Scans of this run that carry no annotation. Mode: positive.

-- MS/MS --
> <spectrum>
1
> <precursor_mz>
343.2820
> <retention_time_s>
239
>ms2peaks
Masse 119.0785 Int. 29
Masse 231.1645 Int. 61
Masse 240.1985 Int. 83
Masse 243.1528 Int. 33
Masse 255.2008 Int. 34
Masse 269.1179 Int. 15
Masse 283.1646 Int. 25
Masse 285.2839 Int. 28
Masse 325.1257 Int. 100
Masse 326.0027 Int. 33

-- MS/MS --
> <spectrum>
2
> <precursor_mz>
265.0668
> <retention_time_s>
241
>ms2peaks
Masse 127.0331 Int. 4
Masse 137.1562 Int. 4
Masse 206.1893 Int. 28
Masse 219.1583 Int. 10
Masse 229.1441 Int. 8
Masse 233.2338 Int. 5
Masse 237.1024 Int. 6
Masse 246.2081 Int. 4
Masse 247.1018 Int. 100
Masse 248.1472 Int. 7

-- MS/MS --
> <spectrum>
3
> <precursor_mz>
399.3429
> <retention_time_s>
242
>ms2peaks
Masse 111.0799 Int. 3
Masse 129.0375 Int. 12
Masse 199.0393 Int. 7
Masse 255.1210 Int. 100
Masse 273.1613 Int. 25
Masse 299.1334 Int. 74
Masse 341.2870 Int. 4
Masse 381.1534 Int. 10
Masse 382.1697 Int. 5

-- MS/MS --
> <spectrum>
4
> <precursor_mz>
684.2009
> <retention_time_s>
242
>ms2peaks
Masse 149.0444 Int. 22
Masse 221.0840 Int. 43
Masse 225.0424 Int. 33
Masse 239.0944 Int. 18
Masse 281.0521 Int. 15
Masse 285.0111 Int. 12
Masse 341.0173 Int. 56
Masse 355.0692 Int. 91
Masse 359.0280 Int. 98
Masse 429.0878 Int. 100

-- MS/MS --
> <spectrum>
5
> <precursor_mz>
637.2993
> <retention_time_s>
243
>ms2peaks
Masse 90.0523 Int. 4
Masse 239.0446 Int. 6
Masse 337.0215 Int. 10
Masse 393.0857 Int. 24
Masse 411.6904 Int. 5
Masse 469.1117 Int. 5
Masse 525.1790 Int. 54
Masse 581.2416 Int. 100
Masse 618.0843 Int. 5
Masse 637.3077 Int. 6

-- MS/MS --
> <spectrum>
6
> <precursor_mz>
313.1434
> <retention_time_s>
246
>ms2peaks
Masse 129.0802 Int. 34
Masse 183.1336 Int. 48
Masse 205.0870 Int. 85
Masse 239.2275 Int. 24
Masse 253.1458 Int. 29
Masse 255.1307 Int. 36
Masse 269.1015 Int. 68
Masse 281.1986 Int. 28
Masse 295.1797 Int. 100
Masse 296.1361 Int. 24

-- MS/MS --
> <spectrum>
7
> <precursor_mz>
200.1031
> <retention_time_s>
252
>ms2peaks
Masse 127.0907 Int. 9
Masse 146.9953 Int. 10
Masse 154.1376 Int. 9
Masse 158.0586 Int. 6
Masse 158.9430 Int. 21
Masse 165.1315 Int. 18
Masse 168.1302 Int. 25
Masse 171.9926 Int. 7
Masse 182.1958 Int. 28
Masse 183.1541 Int. 100

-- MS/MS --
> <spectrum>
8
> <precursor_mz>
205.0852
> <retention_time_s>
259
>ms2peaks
Masse 109.1336 Int. 11
Masse 135.1598 Int. 6
Masse 145.1812 Int. 9
Masse 146.8889 Int. 13
Masse 149.0852 Int. 29
Masse 159.1962 Int. 9
Masse 161.2053 Int. 7
Masse 163.1267 Int. 10
Masse 163.9478 Int. 9
Masse 188.1445 Int. 100

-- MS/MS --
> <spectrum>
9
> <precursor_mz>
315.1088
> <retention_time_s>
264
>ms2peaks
Masse 117.0839 Int. 48
Masse 187.0397 Int. 19
Masse 213.1212 Int. 7
Masse 241.2287 Int. 22
Masse 265.1652 Int. 17
Masse 270.8553 Int. 8
Masse 279.0680 Int. 32
Masse 285.0175 Int. 13
Masse 297.1334 Int. 100
Masse 298.2041 Int. 31

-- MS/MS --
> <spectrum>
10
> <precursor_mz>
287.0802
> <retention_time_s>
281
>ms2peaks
Masse 176.9991 Int. 100
Masse 192.9881 Int. 4
Masse 224.9370 Int. 5
Masse 227.1006 Int. 13
Masse 255.1102 Int. 9
Masse 269.1734 Int. 17
Masse 270.2368 Int. 10

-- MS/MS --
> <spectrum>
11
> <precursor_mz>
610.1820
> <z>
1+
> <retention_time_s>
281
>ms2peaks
Masse 149.0446 Int. 17
Masse 221.0839 Int. 31
Masse 239.0945 Int. 13
Masse 281.0504 Int. 13
Masse 285.0089 Int. 30
Masse 299.0609 Int. 19
Masse 355.0695 Int. 100
Masse 400.9851 Int. 10
Masse 415.0360 Int. 10
Masse 418.9944 Int. 5

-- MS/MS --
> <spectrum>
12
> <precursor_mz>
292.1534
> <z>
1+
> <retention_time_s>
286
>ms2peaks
Masse 124.0408 Int. 100
Masse 187.8801 Int. 6
Masse 206.9557 Int. 8
Masse 232.2060 Int. 10
Masse 256.0559 Int. 10
Masse 257.1157 Int. 11
Masse 261.0322 Int. 18
Masse 262.0293 Int. 6
Masse 274.1652 Int. 36
Masse 275.1511 Int. 44

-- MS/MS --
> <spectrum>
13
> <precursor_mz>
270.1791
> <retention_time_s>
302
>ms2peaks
Masse 188.0877 Int. 33
Masse 200.0757 Int. 100
Masse 252.1693 Int. 14
Masse 253.2433 Int. 12

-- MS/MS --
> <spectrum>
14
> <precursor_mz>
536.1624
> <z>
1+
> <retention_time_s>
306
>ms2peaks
Masse 149.0446 Int. 57
Masse 167.0551 Int. 15
Masse 221.0842 Int. 13
Masse 223.0635 Int. 10
Masse 281.0506 Int. 76
Masse 299.0612 Int. 100
Masse 341.0168 Int. 10
Masse 344.9761 Int. 23
Masse 359.0280 Int. 14
Masse 415.0361 Int. 47

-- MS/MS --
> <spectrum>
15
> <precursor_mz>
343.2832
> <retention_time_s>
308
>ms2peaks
Masse 119.0501 Int. 21
Masse 231.1596 Int. 100
Masse 240.2407 Int. 28
Masse 243.1797 Int. 35
Masse 270.2252 Int. 14
Masse 281.0429 Int. 10
Masse 283.0658 Int. 11
Masse 285.0042 Int. 12
Masse 325.1929 Int. 64
Masse 326.2404 Int. 27

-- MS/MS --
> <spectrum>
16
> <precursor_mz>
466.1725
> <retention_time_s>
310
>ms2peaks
Masse 292.1601 Int. 5
Masse 392.9594 Int. 6
Masse 403.0649 Int. 6
Masse 406.2877 Int. 5
Masse 408.0681 Int. 17
Masse 410.2399 Int. 8
Masse 420.2329 Int. 5
Masse 422.1191 Int. 5
Masse 448.2715 Int. 53
Masse 449.1637 Int. 100

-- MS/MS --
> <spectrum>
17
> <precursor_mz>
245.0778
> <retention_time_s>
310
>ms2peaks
Masse 101.0592 Int. 6
Masse 128.9534 Int. 52
Masse 133.1030 Int. 4
Masse 161.1311 Int. 5
Masse 166.0797 Int. 4
Masse 217.0422 Int. 11
Masse 227.1797 Int. 6
Masse 236.2234 Int. 5
Masse 238.1611 Int. 4
Masse 245.0784 Int. 100

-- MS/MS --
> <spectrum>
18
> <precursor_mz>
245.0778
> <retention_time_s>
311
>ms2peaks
Masse 115.0781 Int. 10
Masse 147.1321 Int. 17
Masse 171.1589 Int. 21
Masse 183.1407 Int. 12
Masse 185.1223 Int. 12
Masse 186.1899 Int. 11
Masse 187.0840 Int. 12
Masse 213.1479 Int. 20
Masse 227.0103 Int. 100
Masse 228.0796 Int. 32

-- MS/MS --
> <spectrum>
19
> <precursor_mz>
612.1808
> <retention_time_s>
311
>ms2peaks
Masse 149.0444 Int. 12
Masse 221.0844 Int. 24
Masse 239.0950 Int. 14
Masse 281.0503 Int. 13
Masse 283.0464 Int. 9
Masse 285.0092 Int. 12
Masse 355.0692 Int. 58
Masse 356.0697 Int. 35
Masse 357.0669 Int. 100
Masse 417.0346 Int. 11

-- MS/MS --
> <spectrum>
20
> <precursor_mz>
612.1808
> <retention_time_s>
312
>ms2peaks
Masse 221.0223 Int. 6
Masse 283.0123 Int. 7
Masse 355.1132 Int. 61
Masse 356.0421 Int. 34
Masse 357.0231 Int. 100
Masse 373.0889 Int. 9
Masse 527.0302 Int. 6
Masse 579.1060 Int. 14
Masse 594.4380 Int. 11
Masse 595.3132 Int. 10

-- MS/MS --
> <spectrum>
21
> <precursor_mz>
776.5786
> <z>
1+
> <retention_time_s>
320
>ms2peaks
Masse 591.6439 Int. 100
Masse 613.2155 Int. 11
Masse 691.7852 Int. 8
Masse 716.5511 Int. 8
Masse 718.0122 Int. 8
Masse 732.3374 Int. 10
Masse 733.1676 Int. 17
Masse 740.5756 Int. 9
Masse 759.1410 Int. 9
Masse 767.9949 Int. 14

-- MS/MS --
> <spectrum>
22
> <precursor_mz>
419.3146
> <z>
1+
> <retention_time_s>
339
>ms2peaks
Masse 127.0804 Int. 51
Masse 149.0364 Int. 11
Masse 275.0736 Int. 100
Masse 293.1363 Int. 42
Masse 358.9851 Int. 5
Masse 361.1954 Int. 4
Masse 376.0801 Int. 4
Masse 401.2697 Int. 20
Masse 402.1929 Int. 12
Masse 410.8390 Int. 4

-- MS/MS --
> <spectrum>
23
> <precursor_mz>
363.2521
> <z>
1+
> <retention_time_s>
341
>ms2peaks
Masse 149.0004 Int. 19
Masse 247.0268 Int. 100
Masse 265.0602 Int. 15
Masse 303.0089 Int. 3
Masse 304.9777 Int. 3
Masse 321.2444 Int. 4
Masse 345.1266 Int. 17
Masse 346.1328 Int. 5

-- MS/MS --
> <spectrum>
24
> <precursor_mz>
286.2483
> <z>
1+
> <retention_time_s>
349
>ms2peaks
Masse 177.1785 Int. 17
Masse 201.1228 Int. 8
Masse 204.1834 Int. 11
Masse 226.0440 Int. 8
Masse 228.0675 Int. 9
Masse 230.1941 Int. 8
Masse 268.2671 Int. 100
Masse 269.1337 Int. 90
Masse 276.7155 Int. 8
Masse 286.2454 Int. 23

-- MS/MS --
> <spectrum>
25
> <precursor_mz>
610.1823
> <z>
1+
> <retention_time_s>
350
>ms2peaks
Masse 149.0445 Int. 14
Masse 221.0838 Int. 27
Masse 239.0947 Int. 11
Masse 281.0506 Int. 14
Masse 285.0092 Int. 28
Masse 299.0611 Int. 16
Masse 355.0696 Int. 100
Masse 400.9836 Int. 11
Masse 415.0362 Int. 9
Masse 418.9969 Int. 5

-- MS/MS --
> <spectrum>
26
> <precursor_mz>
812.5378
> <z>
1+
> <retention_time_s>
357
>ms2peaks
Masse 207.8988 Int. 100
Masse 454.2817 Int. 6
Masse 548.2804 Int. 7
Masse 605.6365 Int. 85
Masse 627.5883 Int. 59
Masse 645.6462 Int. 10
Masse 714.6885 Int. 62
Masse 725.5857 Int. 91
Masse 794.2142 Int. 16
Masse 798.0261 Int. 8

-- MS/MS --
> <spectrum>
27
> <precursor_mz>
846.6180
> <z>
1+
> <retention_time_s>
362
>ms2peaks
Masse 564.4500 Int. 15
Masse 605.7368 Int. 12
Masse 626.1719 Int. 5
Masse 661.7003 Int. 100
Masse 741.7533 Int. 7
Masse 759.6340 Int. 35
Masse 761.7875 Int. 8
Masse 810.3136 Int. 6
Masse 814.9911 Int. 8
Masse 828.6084 Int. 12

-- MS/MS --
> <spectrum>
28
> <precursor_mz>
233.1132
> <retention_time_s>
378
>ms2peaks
Masse 105.9100 Int. 1
Masse 112.9999 Int. 1
Masse 140.8307 Int. 1
Masse 159.1173 Int. 1
Masse 173.0950 Int. 1
Masse 205.1010 Int. 3
Masse 210.8992 Int. 1
Masse 215.1049 Int. 3
Masse 215.1425 Int. 3
Masse 233.1143 Int. 100

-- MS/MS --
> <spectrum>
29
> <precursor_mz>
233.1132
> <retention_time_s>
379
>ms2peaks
Masse 135.1067 Int. 22
Masse 157.0147 Int. 18
Masse 159.1848 Int. 18
Masse 171.1710 Int. 13
Masse 177.0656 Int. 23
Masse 189.0110 Int. 15
Masse 189.9931 Int. 19
Masse 191.2347 Int. 24
Masse 204.9974 Int. 17
Masse 215.0976 Int. 100

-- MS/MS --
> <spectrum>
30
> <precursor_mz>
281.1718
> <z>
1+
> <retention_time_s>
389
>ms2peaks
Masse 105.0747 Int. 8
Masse 181.9869 Int. 9
Masse 221.1447 Int. 14
Masse 222.9941 Int. 9
Masse 235.1279 Int. 8
Masse 239.0974 Int. 6
Masse 245.1153 Int. 12
Masse 253.1683 Int. 13
Masse 263.1415 Int. 100
Masse 264.1729 Int. 8

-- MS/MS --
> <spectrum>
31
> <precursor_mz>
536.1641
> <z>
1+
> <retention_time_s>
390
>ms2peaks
Masse 149.0447 Int. 54
Masse 167.0549 Int. 14
Masse 221.0844 Int. 12
Masse 223.0634 Int. 11
Masse 281.0507 Int. 72
Masse 299.0613 Int. 100
Masse 341.0163 Int. 7
Masse 344.9761 Int. 25
Masse 359.0284 Int. 16
Masse 415.0361 Int. 41

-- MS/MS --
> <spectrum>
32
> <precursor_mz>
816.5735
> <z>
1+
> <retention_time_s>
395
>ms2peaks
Masse 225.9972 Int. 9
Masse 516.2822 Int. 10
Masse 631.6638 Int. 100
Masse 718.6327 Int. 50
Masse 729.4868 Int. 17
Masse 753.6573 Int. 13
Masse 769.5685 Int. 14
Masse 798.7050 Int. 9
Masse 801.8015 Int. 9
Masse 806.7618 Int. 19

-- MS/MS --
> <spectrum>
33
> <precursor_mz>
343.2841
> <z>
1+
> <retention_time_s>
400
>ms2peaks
Masse 199.1020 Int. 4
Masse 225.0375 Int. 5
Masse 231.2212 Int. 10
Masse 240.2807 Int. 11
Masse 243.0561 Int. 100
Masse 283.0261 Int. 4
Masse 287.1295 Int. 6
Masse 297.1440 Int. 3
Masse 299.1664 Int. 10
Masse 325.1368 Int. 19

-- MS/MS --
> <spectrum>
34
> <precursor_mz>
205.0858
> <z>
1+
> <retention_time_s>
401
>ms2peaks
Masse 144.8817 Int. 18
Masse 146.8906 Int. 32
Masse 149.0558 Int. 53
Masse 161.1477 Int. 37
Masse 163.1007 Int. 35
Masse 163.9505 Int. 86
Masse 169.1294 Int. 27
Masse 177.0965 Int. 18
Masse 187.1396 Int. 100
Masse 188.1336 Int. 38

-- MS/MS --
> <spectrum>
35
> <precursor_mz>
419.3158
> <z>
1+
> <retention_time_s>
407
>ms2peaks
Masse 85.0372 Int. 14
Masse 127.0153 Int. 57
Masse 149.0125 Int. 12
Masse 275.0731 Int. 100
Masse 293.1780 Int. 45
Masse 301.1807 Int. 7
Masse 303.1996 Int. 4
Masse 387.3934 Int. 4
Masse 401.1273 Int. 25
Masse 402.1910 Int. 32

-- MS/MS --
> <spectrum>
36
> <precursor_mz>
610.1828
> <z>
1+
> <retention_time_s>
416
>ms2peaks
Masse 149.0447 Int. 15
Masse 221.0840 Int. 28
Masse 239.0951 Int. 12
Masse 281.0512 Int. 14
Masse 285.0093 Int. 27
Masse 299.0612 Int. 20
Masse 355.0696 Int. 100
Masse 400.9833 Int. 10
Masse 415.0355 Int. 8
Masse 418.9955 Int. 7

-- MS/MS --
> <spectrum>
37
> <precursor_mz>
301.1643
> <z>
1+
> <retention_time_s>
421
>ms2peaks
Masse 240.2134 Int. 45
Masse 241.1013 Int. 16
Masse 255.2167 Int. 31
Masse 258.1980 Int. 8
Masse 259.0590 Int. 14
Masse 260.1323 Int. 10
Masse 269.2207 Int. 9
Masse 273.1660 Int. 8
Masse 283.2364 Int. 100
Masse 287.0299 Int. 7

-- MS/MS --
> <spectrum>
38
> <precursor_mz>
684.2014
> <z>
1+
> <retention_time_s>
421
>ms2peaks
Masse 149.0444 Int. 28
Masse 221.0840 Int. 32
Masse 225.0425 Int. 34
Masse 239.0941 Int. 18
Masse 285.0090 Int. 16
Masse 299.0616 Int. 16
Masse 341.0172 Int. 53
Masse 355.0697 Int. 52
Masse 359.0278 Int. 100
Masse 429.0880 Int. 33

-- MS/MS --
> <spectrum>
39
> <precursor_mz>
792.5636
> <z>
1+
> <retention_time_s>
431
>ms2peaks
Masse 607.0859 Int. 69
Masse 607.7061 Int. 100
Masse 694.6422 Int. 34
Masse 705.6978 Int. 46
Masse 707.8547 Int. 21
Masse 734.4630 Int. 25
Masse 757.4609 Int. 12
Masse 762.3745 Int. 12
Masse 774.5901 Int. 47
Masse 775.6287 Int. 28

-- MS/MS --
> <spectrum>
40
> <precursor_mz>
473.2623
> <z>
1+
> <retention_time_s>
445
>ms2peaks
Masse 383.2934 Int. 29
Masse 388.1065 Int. 39
Masse 408.8748 Int. 27
Masse 412.8915 Int. 39
Masse 417.2535 Int. 39
Masse 428.9228 Int. 32
Masse 431.0035 Int. 48
Masse 436.9887 Int. 37
Masse 455.2586 Int. 100
Masse 456.2314 Int. 64

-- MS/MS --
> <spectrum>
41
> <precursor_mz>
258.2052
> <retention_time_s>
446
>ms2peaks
Masse 102.0282 Int. 9
Masse 103.0427 Int. 9
Masse 146.9567 Int. 10
Masse 160.0840 Int. 48
Masse 172.9526 Int. 10
Masse 203.0619 Int. 28
Masse 209.1443 Int. 10
Masse 216.9105 Int. 20
Masse 226.1798 Int. 100
Masse 230.2484 Int. 18

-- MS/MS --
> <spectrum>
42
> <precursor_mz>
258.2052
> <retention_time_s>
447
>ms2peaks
Masse 198.0927 Int. 6
Masse 201.0959 Int. 7
Masse 212.2028 Int. 7
Masse 216.8719 Int. 7
Masse 222.2167 Int. 5
Masse 226.1853 Int. 81
Masse 230.2305 Int. 17
Masse 240.0977 Int. 46
Masse 241.1586 Int. 100
Masse 242.0768 Int. 8

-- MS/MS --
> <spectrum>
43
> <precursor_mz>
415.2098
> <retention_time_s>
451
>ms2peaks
Masse 119.0265 Int. 100
Masse 127.0053 Int. 6
Masse 247.0286 Int. 4
Masse 277.0642 Int. 5
Masse 279.1129 Int. 9
Masse 295.0906 Int. 33
Masse 299.1552 Int. 4
Masse 354.2207 Int. 5
Masse 355.1052 Int. 4
Masse 397.1651 Int. 16

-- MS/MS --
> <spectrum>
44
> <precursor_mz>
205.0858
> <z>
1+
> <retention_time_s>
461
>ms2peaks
Masse 133.1091 Int. 24
Masse 146.9123 Int. 14
Masse 149.1040 Int. 82
Masse 151.0502 Int. 16
Masse 163.1313 Int. 27
Masse 164.0258 Int. 90
Masse 177.1529 Int. 36
Masse 187.2057 Int. 100
Masse 188.1367 Int. 29
Masse 203.0125 Int. 33

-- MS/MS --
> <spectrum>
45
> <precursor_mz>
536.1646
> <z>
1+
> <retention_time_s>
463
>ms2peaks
Masse 149.0447 Int. 60
Masse 167.0553 Int. 15
Masse 221.0838 Int. 11
Masse 223.0632 Int. 9
Masse 281.0507 Int. 72
Masse 299.0614 Int. 100
Masse 341.0179 Int. 9
Masse 344.9762 Int. 27
Masse 359.0277 Int. 16
Masse 415.0359 Int. 39

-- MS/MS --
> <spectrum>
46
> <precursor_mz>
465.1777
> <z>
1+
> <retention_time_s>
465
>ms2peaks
Masse 213.0517 Int. 10
Masse 259.0129 Int. 9
Masse 321.0292 Int. 7
Masse 331.1299 Int. 100
Masse 369.1822 Int. 13
Masse 377.0909 Int. 40
Masse 387.1925 Int. 57
Masse 409.1172 Int. 13
Masse 433.1534 Int. 96
Masse 465.1841 Int. 18

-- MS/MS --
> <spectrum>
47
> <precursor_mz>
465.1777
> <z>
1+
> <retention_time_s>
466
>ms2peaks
Masse 259.0174 Int. 6
Masse 331.1794 Int. 4
Masse 377.1787 Int. 4
Masse 387.1975 Int. 63
Masse 409.1209 Int. 42
Masse 433.1919 Int. 100
Masse 448.2159 Int. 10

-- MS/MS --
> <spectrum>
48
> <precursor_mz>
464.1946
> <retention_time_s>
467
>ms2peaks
Masse 379.1429 Int. 7
Masse 404.1764 Int. 4
Masse 420.0157 Int. 5
Masse 428.2750 Int. 3
Masse 447.1781 Int. 100

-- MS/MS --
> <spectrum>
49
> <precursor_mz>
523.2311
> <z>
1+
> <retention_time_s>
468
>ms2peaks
Masse 108.0444 Int. 100
Masse 175.1889 Int. 7
Masse 182.8022 Int. 6
Masse 260.1702 Int. 7
Masse 392.3438 Int. 6
Masse 412.0441 Int. 10
Masse 452.7060 Int. 6
Masse 502.9296 Int. 7
Masse 505.0922 Int. 13
Masse 515.6916 Int. 6

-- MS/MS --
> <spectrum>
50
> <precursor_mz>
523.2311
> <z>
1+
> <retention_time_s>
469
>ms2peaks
Masse 449.2606 Int. 7
Masse 459.9454 Int. 6
Masse 463.0149 Int. 16
Masse 465.1244 Int. 49
Masse 479.4452 Int. 9
Masse 487.3518 Int. 5
Masse 491.3918 Int. 5
Masse 505.1624 Int. 100
Masse 506.1892 Int. 28
Masse 509.2911 Int. 6

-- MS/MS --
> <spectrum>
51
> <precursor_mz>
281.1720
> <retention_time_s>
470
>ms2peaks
Masse 161.0804 Int. 4
Masse 169.0454 Int. 6
Masse 179.2213 Int. 5
Masse 219.1521 Int. 4
Masse 221.1117 Int. 53
Masse 223.1227 Int. 8
Masse 225.1613 Int. 9
Masse 235.2168 Int. 4
Masse 245.2514 Int. 13
Masse 263.1945 Int. 100

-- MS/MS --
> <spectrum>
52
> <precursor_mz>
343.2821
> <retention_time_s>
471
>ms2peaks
Masse 105.0335 Int. 100
Masse 223.0749 Int. 6
Masse 240.2319 Int. 81
Masse 320.9944 Int. 32

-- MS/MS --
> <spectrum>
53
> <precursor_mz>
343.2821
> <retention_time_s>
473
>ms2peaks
Masse 105.0579 Int. 7
Masse 221.1157 Int. 8
Masse 223.0463 Int. 23
Masse 231.2188 Int. 6
Masse 240.2374 Int. 100
Masse 325.2246 Int. 15

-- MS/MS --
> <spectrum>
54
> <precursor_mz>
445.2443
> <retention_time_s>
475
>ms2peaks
Masse 207.0553 Int. 7
Masse 385.0116 Int. 14
Masse 386.0309 Int. 7
Masse 387.2266 Int. 11
Masse 388.9974 Int. 17
Masse 427.2173 Int. 24
Masse 428.2941 Int. 12
Masse 429.1557 Int. 100
Masse 436.8692 Int. 8
Masse 439.4023 Int. 11

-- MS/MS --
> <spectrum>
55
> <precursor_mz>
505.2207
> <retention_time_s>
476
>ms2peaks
Masse 281.0218 Int. 20
Masse 364.2402 Int. 22
Masse 444.9374 Int. 39
Masse 447.0195 Int. 25
Masse 449.1293 Int. 19
Masse 461.0087 Int. 21
Masse 462.0412 Int. 42
Masse 470.5059 Int. 26
Masse 487.3347 Int. 100
Masse 496.1075 Int. 63

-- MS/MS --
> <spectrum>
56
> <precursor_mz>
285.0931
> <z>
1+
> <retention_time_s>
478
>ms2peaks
Masse 217.0594 Int. 9
Masse 222.9890 Int. 29
Masse 225.1637 Int. 20
Masse 229.0361 Int. 23
Masse 239.1656 Int. 32
Masse 253.1390 Int. 19
Masse 257.1761 Int. 21
Masse 267.1974 Int. 100
Masse 268.1274 Int. 30
Masse 269.0448 Int. 47

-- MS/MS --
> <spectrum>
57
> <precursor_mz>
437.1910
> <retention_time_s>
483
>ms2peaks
Masse 98.9842 Int. 12
Masse 133.0294 Int. 1
Masse 197.7799 Int. 1
Masse 208.9563 Int. 1
Masse 210.9498 Int. 4
Masse 212.9462 Int. 3
Masse 331.8531 Int. 1
Masse 437.1930 Int. 100

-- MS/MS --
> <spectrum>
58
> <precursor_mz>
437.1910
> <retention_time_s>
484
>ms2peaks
Masse 210.9951 Int. 6
Masse 213.0249 Int. 8
Masse 322.9061 Int. 61
Masse 324.9306 Int. 100
Masse 327.0868 Int. 6
Masse 375.1630 Int. 8
Masse 376.9294 Int. 8
Masse 381.2310 Int. 7
Masse 419.3639 Int. 22
Masse 420.2689 Int. 7

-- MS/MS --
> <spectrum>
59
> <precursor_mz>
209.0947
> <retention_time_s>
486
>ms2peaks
Masse 130.9722 Int. 19
Masse 135.0574 Int. 9
Masse 139.1310 Int. 6
Masse 149.1590 Int. 18
Masse 151.0828 Int. 6
Masse 153.0395 Int. 8
Masse 163.2006 Int. 14
Masse 168.0175 Int. 4
Masse 191.1957 Int. 100
Masse 193.0450 Int. 5

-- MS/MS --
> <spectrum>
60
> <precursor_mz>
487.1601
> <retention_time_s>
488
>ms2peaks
Masse 375.2904 Int. 26
Masse 387.2376 Int. 30
Masse 402.0278 Int. 30
Masse 426.2203 Int. 41
Masse 427.2571 Int. 37
Masse 431.3054 Int. 69
Masse 442.9064 Int. 25
Masse 468.4391 Int. 43
Masse 469.2672 Int. 100
Masse 470.2341 Int. 48

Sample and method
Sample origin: Homo sapiens
Mass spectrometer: LTQ Orbitrap Velos
Preparation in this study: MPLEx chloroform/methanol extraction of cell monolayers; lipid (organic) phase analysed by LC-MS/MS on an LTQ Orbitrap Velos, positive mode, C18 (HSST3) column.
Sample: material: cultured lung cells, lipid extract; time: 48 h; method: lipidomics LC-MS/MS, positive mode, C18 column, LTQ Orbitrap Velos; strain: Calu-3; treatment: pandemic H1N1 influenza virus (Cal04); extract: MPLEx chloroform/methanol, organic phase (lipids)
Project: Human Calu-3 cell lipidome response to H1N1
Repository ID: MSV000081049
